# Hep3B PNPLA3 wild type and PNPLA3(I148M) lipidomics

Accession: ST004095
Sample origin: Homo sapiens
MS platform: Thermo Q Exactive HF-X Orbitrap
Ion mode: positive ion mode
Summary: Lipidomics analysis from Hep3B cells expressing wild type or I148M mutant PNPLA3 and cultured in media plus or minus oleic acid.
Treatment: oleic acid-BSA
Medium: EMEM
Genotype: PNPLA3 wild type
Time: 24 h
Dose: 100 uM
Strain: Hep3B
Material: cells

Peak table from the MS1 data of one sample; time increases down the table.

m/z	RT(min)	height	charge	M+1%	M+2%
383.367	23.47	6.7e5	1	33	-
567.477	23.50	6.0e5	-	-	-
992.958	23.52	5.6e6	1	70	23
369.352	23.62	2.9e6	1	35	-
1435.390	23.62	5.9e5	1	95	63
1099.036	23.63	6.0e5	1	96	39
234.097	23.65	1.1e6	-	-	-
1399.312	23.74	1.3e6	1	113	67
1073.021	23.83	1.0e6	1	76	28
1047.004	23.89	7.0e5	-	-	-
1543.484	24.03	5.5e6	1	125	70
780.759	24.03	3.8e6	1	65	20
1549.442	24.03	9.1e5	1	51	-
1548.435	24.03	5.9e5	-	-	-
760.676	24.21	6.3e5	-	-	-
986.883	24.21	5.7e5	-	-	-
369.351	24.35	5.8e6	1	29	5
1491.453	24.35	2.1e6	1	115	67
754.743	24.35	6.6e5	1	51	-
271.151	24.43	1.7e6	-	-	-
760.690	24.80	8.0e5	-	-	-
369.351	24.81	7.1e5	1	28	-
875.788	24.83	1.0e6	-	-	-
905.834	24.83	9.2e5	-	-	-
851.788	24.83	8.9e5	-	-	-
849.773	24.83	7.9e5	-	-	-
822.754	24.83	6.0e5	-	-	-
931.851	24.83	5.7e5	-	-	-
663.640	24.94	7.1e5	-	-	-
1028.916	25.00	6.9e5	1	41	-
213.087	25.01	1.5e6	-	-	-
707.605	25.01	1.4e6	-	-	-
217.105	25.01	1.2e6	-	-	-
215.125	25.01	5.7e5	-	-	-
441.298	25.01	5.6e5	-	-	-
294.939	25.03	1.4e6	-	-	-
362.926	25.03	1.2e6	-	-	-
430.914	25.03	1.1e6	-	-	-
498.902	25.03	6.4e5	-	-	-
226.952	25.04	4.6e6	1	4	-
288.922	25.04	1.2e6	-	-	-
242.926	25.04	8.7e5	-	-	-
356.909	25.04	5.8e5	-	-	-
249.155	25.06	9.8e5	1	18	-
272.944	25.06	8.3e5	1	15	14
220.935	25.06	7.8e5	-	-	-
230.124	25.07	1.6e6	1	13	16
205.075	25.14	5.8e5	1	12	-
246.101	25.16	2.7e6	1	10	-
555.854	25.16	6.3e5	1	26	-
227.070	25.17	4.0e6	1	10	-
550.875	25.17	7.7e5	1	26	8
316.002	25.19	6.4e5	1	11	-
208.039	25.29	1.8e6	1	8	1
760.585	26.33	1.1e6	1	46	-
732.552	26.33	6.6e5	1	44	-
786.601	26.33	6.0e5	1	49	-
760.585	26.77	5.1e6	1	48	12
786.601	26.77	2.9e6	1	51	26
732.551	26.77	2.6e6	1	45	30
758.569	26.77	1.5e6	1	47	-
701.619	26.77	7.9e5	1	48	-
